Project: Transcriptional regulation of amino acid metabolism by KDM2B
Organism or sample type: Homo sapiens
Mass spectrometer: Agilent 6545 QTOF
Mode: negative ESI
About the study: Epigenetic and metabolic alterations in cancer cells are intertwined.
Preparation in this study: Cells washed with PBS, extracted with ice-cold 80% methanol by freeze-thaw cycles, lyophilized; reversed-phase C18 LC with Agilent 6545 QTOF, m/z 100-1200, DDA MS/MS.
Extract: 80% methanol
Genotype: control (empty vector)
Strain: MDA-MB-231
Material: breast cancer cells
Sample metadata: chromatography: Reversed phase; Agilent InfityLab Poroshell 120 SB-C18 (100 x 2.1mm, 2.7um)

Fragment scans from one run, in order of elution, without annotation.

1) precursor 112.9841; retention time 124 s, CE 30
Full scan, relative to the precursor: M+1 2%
68.9945 (100), 112.9841 (7)

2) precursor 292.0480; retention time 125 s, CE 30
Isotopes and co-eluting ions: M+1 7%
188.0545 (100), 128.0334 (27), 170.0441 (26), 216.0151 (16), 214.0531 (12), 144.0646 (10), 78.9576 (8), 75.0070 (7), 59.0122 (6), 102.0547 (6)

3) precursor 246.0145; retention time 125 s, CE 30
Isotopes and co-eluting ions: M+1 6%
188.0546 (100), 210.0379 (29), 128.0335 (26), 170.0443 (21), 144.0648 (9), 59.0123 (7), 189.0598 (5), 102.0548 (4)

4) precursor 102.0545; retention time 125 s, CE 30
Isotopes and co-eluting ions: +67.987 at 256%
102.0547 (100), 94.9405 (51), 57.0330 (51), 93.8825 (41)

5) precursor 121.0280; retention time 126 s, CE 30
121.0284 (100), 72.8896 (2), 94.0285 (2), 101.1089 (2)

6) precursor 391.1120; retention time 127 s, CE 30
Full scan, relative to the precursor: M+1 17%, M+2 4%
210.0378 (100), 188.0545 (82), 128.0347 (20), 170.0442 (13), 144.0646 (7), 166.0465 (6), 150.0161 (5), 59.0122 (5), 192.0277 (4), 328.0504 (4)

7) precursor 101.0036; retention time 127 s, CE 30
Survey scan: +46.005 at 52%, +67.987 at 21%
101.0037 (100), 57.0330 (11), 73.0279 (8), 59.0544 (7)

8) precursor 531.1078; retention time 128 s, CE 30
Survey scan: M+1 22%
238.0325 (100), 342.0415 (90), 194.0424 (29), 168.0265 (18), 381.2387 (9), 263.9894 (9)

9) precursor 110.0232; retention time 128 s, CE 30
110.0238 (100), 71.6968 (36), 53.2038 (22), 57.2526 (18), 77.3411 (17), 92.0638 (16), 77.5415 (16), 52.9099 (16), 60.1551 (15)

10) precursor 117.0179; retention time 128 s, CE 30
73.0280 (100), 117.0177 (29), 99.0072 (8), 74.0314 (5)

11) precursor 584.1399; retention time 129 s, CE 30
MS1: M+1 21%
306.0795 (100), 272.0881 (71), 128.0334 (30), 115.0017 (28), 378.0943 (26), 254.0782 (26), 148.9895 (26), 344.1093 (17), 143.0450 (17), 200.0549 (14)

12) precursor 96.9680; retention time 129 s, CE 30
78.9576 (100)
